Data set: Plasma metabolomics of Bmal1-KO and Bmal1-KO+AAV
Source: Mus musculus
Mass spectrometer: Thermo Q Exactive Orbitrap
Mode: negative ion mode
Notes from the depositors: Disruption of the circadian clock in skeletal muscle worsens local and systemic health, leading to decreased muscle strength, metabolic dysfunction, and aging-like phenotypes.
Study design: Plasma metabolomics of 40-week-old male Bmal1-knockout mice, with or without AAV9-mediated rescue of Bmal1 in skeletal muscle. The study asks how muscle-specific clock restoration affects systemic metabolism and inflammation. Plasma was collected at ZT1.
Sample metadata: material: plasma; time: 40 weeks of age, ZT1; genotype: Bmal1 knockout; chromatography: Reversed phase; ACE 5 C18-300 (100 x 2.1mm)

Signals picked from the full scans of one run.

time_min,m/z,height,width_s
7.52,336.072,6.1e5,3
7.52,261.007,2.8e5,3
7.52,300.181,1.6e5,2
7.52,187.061,9.4e4,3
7.53,217.017,1.0e5,3
7.54,148.044,1.0e5,3
7.54,335.134,1.0e5,3
7.54,204.981,1.0e5,3
7.55,260.150,1.5e5,2
7.55,224.999,1.1e5,12
7.55,346.054,1.1e5,2
7.56,324.072,8.2e5,2
7.56,157.012,4.8e5,16
7.56,87.045,2.5e5,2
7.56,144.103,2.0e5,2
7.56,188.093,1.8e5,3
7.56,276.145,1.6e5,2
7.56,201.038,1.5e5,3
7.56,344.132,1.3e5,2
7.56,155.033,1.3e5,2
7.56,232.155,1.2e5,2
7.57,241.069,2.6e5,4
7.57,287.150,1.0e5,4
7.57,180.030,1.3e5,3
7.57,108.045,1.1e5,3
7.58,274.039,5.4e5,3
7.58,265.030,2.2e5,5
7.58,281.100,2.0e5,3
7.58,275.103,9.9e4,3
7.58,365.135,5.3e5,3
7.58,308.077,4.2e5,3
7.58,368.153,3.9e5,3
7.58,187.014,1.6e5,5
7.59,189.077,2.4e5,3
7.59,259.013,9.6e4,5
7.60,258.044,2.1e5,2
7.60,175.061,1.9e5,3
7.60,309.010,1.8e5,2
7.61,299.070,3.9e5,2
7.61,320.966,2.0e5,3
7.61,305.033,1.7e5,3
7.62,258.007,1.4e5,3
7.62,88.988,1.8e5,4
7.62,90.027,1.4e5,3
7.63,403.197,2.0e5,3
7.64,409.080,1.3e5,3
7.65,293.064,2.6e5,3
7.65,204.029,9.7e4,3
7.65,190.054,1.0e5,3
7.65,317.025,5.3e5,3
7.65,163.040,3.5e5,2
7.65,239.009,3.1e5,3
7.65,363.108,2.4e5,2
7.65,361.113,1.2e5,3
7.65,401.063,1.1e5,2
7.66,135.045,2.6e5,2
7.66,293.078,2.2e5,2
7.66,311.008,1.4e5,3
7.66,355.079,1.3e5,2
7.66,219.027,1.0e5,4
7.66,293.124,4.8e5,2
7.66,266.028,2.5e5,3
7.66,310.036,1.5e5,3
7.66,350.976,1.1e5,3
7.67,343.066,1.1e5,2
7.68,227.103,1.2e5,2
7.68,154.015,1.0e5,2
7.68,195.114,3.3e5,2
7.68,123.045,9.4e4,2
7.69,189.113,1.2e5,3
7.69,224.999,9.7e4,6
7.70,216.981,1.7e5,3
7.71,411.127,1.7e5,2
7.71,208.061,1.8e5,3
7.72,220.065,4.3e5,3
7.72,202.072,9.2e4,3
7.73,203.092,1.2e5,2
7.74,158.978,3.9e5,28
7.74,285.134,3.1e5,3
7.74,252.979,1.8e5,3
7.74,242.943,1.4e5,26
7.74,303.018,1.0e5,3
7.75,144.045,1.2e5,2
7.77,201.038,1.4e5,2
7.77,243.085,1.1e5,1
7.77,174.002,9.2e4,6
7.77,199.059,4.5e5,2
7.77,215.997,2.8e5,3
7.77,290.064,2.2e5,2
7.77,254.012,4.0e5,2
7.77,342.076,2.7e5,2
7.77,258.044,1.9e5,3
7.78,220.082,2.4e5,3
7.78,256.080,2.0e5,2
7.78,336.059,1.6e5,1
7.78,187.097,1.6e5,4
7.78,234.080,1.4e5,2
7.78,307.984,1.1e5,2
7.78,227.103,1.0e5,3
7.78,117.019,4.2e5,4
7.78,87.008,4.1e5,59
7.78,503.179,2.1e5,3
7.78,338.091,1.9e5,2
7.78,88.988,1.8e5,11
7.78,291.018,1.4e5,2
7.78,90.027,1.4e5,11
7.78,302.089,1.1e5,4
7.78,306.101,8.8e5,2
7.78,272.059,5.4e5,2
7.78,282.989,1.7e5,3
7.78,302.033,1.6e5,2
7.78,662.267,1.5e5,3
7.78,291.083,1.5e5,37
7.78,187.061,1.2e5,3
7.78,225.077,1.0e5,2
7.78,276.094,1.0e5,2
7.78,163.040,9.5e4,2
7.79,451.166,2.6e5,3
7.79,664.282,1.5e5,2
7.79,186.077,1.5e5,2
7.79,252.107,5.2e5,3
7.79,170.082,2.7e5,3
7.79,145.084,1.7e5,3
7.79,214.108,1.4e5,2
7.79,247.028,1.9e5,2
7.79,162.111,1.7e5,2
7.79,124.007,1.7e5,4
7.79,405.145,1.6e5,2
7.79,494.143,1.6e5,3
7.79,75.030,1.5e5,2
7.80,261.041,8.3e5,3
7.80,242.077,5.3e5,2
7.80,448.147,4.9e5,3
7.80,239.059,4.8e5,2
7.80,246.992,3.4e5,3
7.80,500.160,3.3e5,4
7.80,215.032,3.2e5,1
7.80,266.057,2.7e5,4
7.80,158.082,2.5e5,1
7.80,263.038,2.4e5,3
7.80,242.048,2.0e5,1
7.80,217.061,1.9e5,3
7.80,244.075,1.9e5,2
7.80,671.219,1.8e5,1
7.80,259.130,1.7e5,2
7.80,228.088,1.7e5,3
7.80,243.123,1.6e5,3
7.80,343.994,1.4e5,1
7.80,668.200,1.3e5,1
7.80,201.077,1.1e5,3
7.80,212.002,1.1e5,3
7.80,219.077,1.1e5,3
7.80,262.127,1.1e5,2
7.80,190.052,1.0e5,1
7.80,495.147,1.0e5,1
7.80,197.045,9.9e4,2
7.80,119.035,9.1e4,5
7.80,203.382,2.2e5,2
7.80,206.407,2.0e5,2
7.80,202.779,1.8e5,1
7.80,205.790,1.7e5,2
7.80,74.024,1.6e5,3
7.80,159.092,1.4e5,3
7.80,241.057,1.3e5,3
7.80,235.072,1.1e5,3
7.80,386.164,1.0e5,4
7.80,249.088,4.3e5,3
7.80,661.263,3.0e5,3
7.80,658.244,2.9e5,3
7.80,142.066,2.1e5,2
7.80,287.149,1.9e5,3
7.80,655.235,1.1e5,2
7.80,116.928,1.0e5,4
7.80,652.227,1.0e5,2
7.81,230.013,5.7e5,3
7.81,145.051,4.7e5,5
7.81,445.128,2.5e5,3
7.81,383.145,1.1e5,2
7.81,129.019,1.1e5,8
7.81,189.077,9.6e4,4
7.81,229.155,6.7e5,2
7.81,284.125,2.3e5,2
7.81,161.082,2.2e5,4
7.81,165.019,1.3e5,3
7.82,373.077,2.3e5,2
7.82,497.139,2.0e5,2
7.82,96.969,1.2e5,12
7.82,157.050,6.8e5,2
7.82,113.061,6.2e5,2
7.82,393.080,1.8e5,2
7.82,213.077,1.3e5,3
7.82,299.070,1.1e5,3
7.82,289.165,9.7e4,2
7.82,227.997,4.3e5,2
7.82,275.023,3.8e5,3
7.82,276.017,3.1e5,2
7.82,333.041,1.7e5,2
7.82,324.072,1.6e5,2
7.82,215.092,1.5e5,3
7.82,181.000,9.9e4,2
7.83,312.072,2.8e5,3
7.83,287.044,1.2e5,3
7.83,167.035,2.4e5,2
7.83,323.080,1.2e5,2
7.83,288.060,1.2e5,2
7.83,218.997,1.1e5,3
7.83,173.082,1.1e5,7
7.84,339.057,3.1e5,3
7.84,117.056,1.0e5,28
7.84,372.093,3.6e5,2
7.85,285.061,4.3e5,2
7.86,369.082,2.2e5,3
7.86,241.119,1.1e5,2
7.86,175.025,4.6e5,3
7.86,539.140,4.5e5,2
7.86,113.024,4.3e5,3
7.86,93.034,3.7e5,3
7.86,405.041,3.4e5,2
7.86,561.122,2.7e5,2
7.86,381.080,1.5e5,3
7.87,327.025,2.3e5,3
7.87,399.024,1.0e5,3
7.87,188.035,6.6e5,3
7.87,144.045,1.3e5,4
7.88,262.127,3.2e5,2
7.88,75.008,1.7e5,53
7.88,259.108,1.7e5,2
7.89,171.066,1.9e5,4
7.89,224.999,1.2e5,16
7.89,200.986,1.6e5,3
7.90,127.040,1.5e5,4
7.91,138.056,2.8e5,2
7.91,248.960,2.0e5,17
7.91,222.078,1.8e5,3
7.91,307.093,1.2e5,2
7.91,242.943,1.3e5,17
7.91,202.072,1.0e5,3
7.92,403.197,1.3e5,3
7.92,102.956,1.7e5,18
7.93,408.090,4.8e5,2
7.93,313.086,1.5e5,2
7.93,128.035,1.2e5,3
7.94,315.096,4.8e5,3
7.95,172.098,1.2e5,3
7.96,180.973,3.2e5,17
7.96,387.166,1.1e5,3
7.96,305.033,1.4e5,3
7.96,341.087,9.7e4,2
7.97,326.088,2.6e5,2
7.97,241.119,2.5e5,2
7.98,261.007,1.7e5,3
7.98,320.075,1.1e5,2
7.99,127.040,2.3e5,3
7.99,258.991,6.8e5,3
8.00,391.124,1.8e5,2
8.00,433.113,2.3e5,4
8.02,285.132,3.1e5,2
8.02,243.085,2.3e5,4
8.02,189.030,1.5e5,3
8.02,356.098,1.4e5,3
8.02,85.065,1.3e5,3
8.02,162.056,5.2e5,3
8.02,267.046,2.4e5,3
8.02,216.049,1.4e5,3
8.03,211.061,1.4e5,2
8.03,180.030,2.5e5,3
8.03,387.166,9.6e4,3
8.04,203.092,2.1e5,3
8.04,321.155,1.2e5,2
8.04,249.036,9.6e4,4
8.05,181.049,4.9e5,4
8.05,160.040,4.8e5,2
8.05,673.152,1.7e5,2
8.05,215.092,1.5e5,3
8.06,426.042,1.9e5,3
8.06,175.025,1.8e5,2
8.06,342.082,1.6e5,2
8.06,282.989,1.0e5,3
8.06,174.002,1.3e5,5
8.06,227.129,1.0e5,2
8.07,755.384,3.8e5,4
8.07,239.103,2.0e5,2
8.07,171.066,2.0e5,3
8.07,201.038,1.5e5,5
8.07,150.983,9.6e4,25
8.07,245.012,6.9e5,3
8.07,155.035,1.9e5,3
8.07,231.041,1.4e5,3
8.07,259.118,1.1e5,3
8.08,158.082,6.0e5,3
8.08,178.978,3.5e5,54
8.08,260.023,2.1e5,3
8.08,401.156,1.9e5,3
8.08,157.012,5.1e5,17
8.08,101.024,1.8e5,131
8.08,431.192,1.1e5,2
8.09,405.177,5.3e5,3
8.09,363.166,2.8e5,3
8.09,323.070,1.5e5,3
8.09,387.127,1.0e5,2
8.09,230.996,6.1e5,3
8.10,158.978,3.9e5,26
8.10,259.072,9.3e4,3
8.11,359.098,2.0e5,2
8.11,216.123,1.1e5,2
8.12,218.996,4.7e5,3
8.12,274.033,1.0e5,2
8.12,290.064,3.5e5,2
8.12,285.170,1.4e5,2
8.13,303.018,3.1e5,2
8.13,77.039,1.4e5,1
8.14,137.024,5.7e5,3
8.14,580.130,1.2e5,2
8.14,178.295,1.1e5,2
8.14,292.031,1.1e5,3
8.14,177.803,9.4e4,2
8.14,236.009,6.1e5,3
8.14,308.008,3.1e5,3
8.14,447.078,2.4e5,2
8.14,183.029,2.2e5,2
8.14,297.004,2.1e5,3
8.14,214.028,1.8e5,2
8.14,262.012,1.2e5,3
8.14,178.298,9.7e4,2
8.14,201.113,3.5e5,3
8.14,238.006,1.9e5,3
8.15,263.103,3.2e5,2
8.15,270.008,1.0e5,4
8.15,314.025,5.6e5,4
8.15,404.192,4.8e5,2
8.15,263.028,3.4e5,3
8.15,158.119,2.1e5,2
8.15,332.080,1.4e5,2
8.16,261.088,5.7e5,3
8.16,387.165,2.7e5,2
8.16,261.134,2.1e5,2
8.16,455.068,5.6e5,2
8.16,160.842,7.1e5,1
8.16,162.839,6.6e5,1
8.16,164.836,2.1e5,1
8.16,231.931,1.7e5,3
8.17,190.928,5.2e5,1
8.17,146.938,4.5e5,2
8.17,102.956,1.8e5,6
8.17,269.066,1.4e5,1
8.17,423.066,1.3e5,2
8.17,132.868,1.2e5,6
8.17,134.865,1.1e5,9
8.17,206.101,1.0e5,1
8.17,203.082,1.0e5,2
8.17,443.167,2.0e5,2
8.17,157.050,1.4e5,4
8.18,212.093,9.2e4,2
8.18,92.983,4.2e5,2
8.18,252.087,2.1e5,3
8.18,399.165,1.9e5,2
8.18,358.001,1.8e5,2
8.18,263.140,1.4e5,2
8.18,334.040,9.6e4,2
8.19,421.136,3.2e5,2
8.19,375.130,1.8e5,2
8.19,255.088,1.1e5,2
8.19,238.069,1.3e5,2
8.19,279.000,1.0e5,3
8.20,160.040,1.1e5,4
8.20,199.059,6.8e5,2
8.20,203.002,1.7e5,3
8.20,267.046,9.9e4,3
8.20,261.979,9.4e4,3
8.20,227.129,2.4e5,2
8.20,431.192,2.0e5,2
8.20,401.181,1.3e5,2
8.21,327.108,1.4e5,2
8.22,261.088,3.5e5,3
8.22,383.098,1.7e5,3
8.23,273.091,5.6e5,3
8.23,334.982,2.2e5,2
8.24,248.960,1.9e5,6
8.24,376.064,6.5e5,2
8.24,330.059,1.8e5,2
8.24,444.052,1.1e5,2
8.24,299.077,9.7e4,2
8.25,296.979,1.7e5,1
8.25,291.018,1.5e5,3
8.25,240.085,1.1e5,2
8.25,480.003,6.1e5,1
8.25,204.069,2.6e5,3
8.25,543.068,2.5e5,2
8.25,80.964,1.8e5,1
8.25,151.040,1.2e5,2
8.25,168.836,1.0e5,2
8.26,521.086,4.2e5,2
8.26,503.080,2.4e5,2
8.26,458.022,1.6e5,2
8.26,241.119,1.2e5,2
8.26,243.080,1.2e5,2
8.26,166.833,1.1e5,3
8.26,158.847,2.3e5,2
8.26,161.842,1.1e5,1
8.26,77.039,1.0e5,1
